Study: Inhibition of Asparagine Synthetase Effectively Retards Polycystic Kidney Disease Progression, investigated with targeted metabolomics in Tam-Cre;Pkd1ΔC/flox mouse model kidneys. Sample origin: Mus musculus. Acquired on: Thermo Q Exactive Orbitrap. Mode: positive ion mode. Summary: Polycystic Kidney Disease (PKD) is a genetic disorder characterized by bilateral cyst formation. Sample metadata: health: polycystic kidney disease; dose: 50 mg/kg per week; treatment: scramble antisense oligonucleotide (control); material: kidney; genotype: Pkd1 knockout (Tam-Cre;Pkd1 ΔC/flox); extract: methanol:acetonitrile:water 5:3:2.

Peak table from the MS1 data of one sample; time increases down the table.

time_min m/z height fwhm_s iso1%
4.13 171.993 1.3e6 2 -
4.13 176.972 9.4e5 6 -
4.13 78.999 7.9e4 10 -
4.14 118.086 3.9e5 7 -
4.14 112.520 2.7e5 7 -
4.14 98.016 1.9e5 4 -
4.14 143.040 1.9e5 32 -
4.14 113.029 1.3e5 2 -
4.14 169.998 1.1e5 16 -
4.14 72.937 7.9e4 1 -
4.15 119.014 5.6e5 6 -
4.15 147.970 2.9e5 10 -
4.15 182.990 7.4e4 2 -
4.15 187.959 7.0e4 2 -
4.15 145.954 5.9e4 6 -
4.15 112.528 1.1e6 5 -
4.15 116.962 7.2e4 6 -
4.15 154.994 7.1e4 2 -
4.15 201.008 6.9e4 12 -
4.15 155.987 6.8e4 3 -
4.15 171.993 1.4e6 3 -
4.15 119.029 2.0e5 1 -
4.15 156.976 1.7e5 2 -
4.15 94.547 9.2e4 2 -
4.15 172.991 6.9e4 3 -
4.15 69.495 6.5e4 5 -
4.16 100.510 1.1e6 3 -
4.16 182.980 8.0e4 2 -
4.16 294.863 1.2e5 20 -
4.17 186.956 1.5e6 25 -
4.17 119.515 7.9e4 9 -
4.17 169.086 5.9e4 3 -
4.17 131.534 3.5e5 5 -
4.17 107.020 2.8e5 2 -
4.17 170.469 6.9e4 6 -
4.18 156.991 5.3e5 1 -
4.18 68.993 7.6e5 2 -
4.18 217.998 1.3e5 12 -
4.19 88.509 1.3e6 1 -
4.19 111.522 5.9e5 10 -
4.19 101.012 7.5e4 3 -
4.19 135.970 6.2e4 9 -
4.19 77.999 1.2e6 3 -
4.19 119.029 1.7e5 5 -
4.19 117.028 9.8e4 5 -
4.19 155.987 6.5e4 2 -
4.19 156.991 5.1e5 1 -
4.20 88.509 1.2e6 6 -
4.20 107.020 2.2e5 4 -
4.21 171.993 1.3e6 3 -
4.21 143.959 1.1e5 1 -
4.21 99.015 7.0e4 4 -
4.22 156.991 4.7e5 3 -
4.22 120.026 7.2e4 9 -
4.22 68.993 6.7e5 4 -
4.22 85.076 6.8e4 6 -
4.23 77.999 9.3e5 2 -
4.24 90.526 1.4e6 11 -
4.24 170.469 6.5e4 11 -
4.24 123.055 3.0e5 32 -
4.24 143.959 9.0e4 4 -
4.24 101.012 7.3e4 4 -
4.24 110.523 6.1e4 4 -
4.25 105.520 3.2e5 9 -
4.25 112.520 1.7e5 5 -
4.26 100.014 2.2e5 12 -
4.26 171.993 1.1e6 4 -
4.26 184.986 6.5e5 4 -
4.26 113.029 1.1e5 5 -
4.26 111.023 8.0e4 1 -
4.27 81.521 5.8e5 2 -
4.27 77.999 8.1e5 6 -
4.27 89.011 6.8e4 6 -
4.28 68.993 4.8e5 1 -
4.28 156.991 3.6e5 2 -
4.29 68.993 4.9e5 9 -
4.30 88.509 7.6e5 9 -
4.31 81.521 5.4e5 9 -
4.31 181.996 6.6e4 2 -
4.31 101.012 5.8e4 11 -
4.32 171.993 9.5e5 4 6
4.32 119.086 4.5e5 34 -
4.32 156.991 3.2e5 2 -
4.32 113.029 6.3e4 4 -
4.33 162.998 1.4e5 26 -
4.33 184.986 5.9e5 8 -
4.34 112.520 1.3e5 2 -
4.34 89.509 9.4e4 3 -
4.35 156.991 2.8e5 3 -
4.36 90.507 5.3e5 1 -
4.37 118.528 7.8e5 7 -
4.37 181.996 5.9e4 5 -
4.38 109.023 5.4e5 8 15
4.38 112.520 1.1e5 3 -
4.39 119.029 9.3e4 1 -
4.40 171.993 8.3e5 2 -
4.40 115.964 2.8e5 2 -
4.42 112.520 1.0e5 2 -
4.42 119.029 6.3e4 4 -
4.42 181.996 6.0e4 5 -
4.43 77.999 4.6e5 14 -
4.43 156.991 1.9e5 14 -
4.45 112.520 8.3e4 5 -
4.47 98.514 9.6e4 5 -
4.48 119.029 5.8e4 4 -
4.53 91.028 7.7e4 26 -
4.68 99.014 5.2e5 4 -
4.74 99.014 4.7e5 2 -
4.76 99.014 4.7e5 2 -
4.85 99.014 4.3e5 6 -
4.87 110.522 1.3e5 3 -
4.90 110.522 1.1e5 6 -
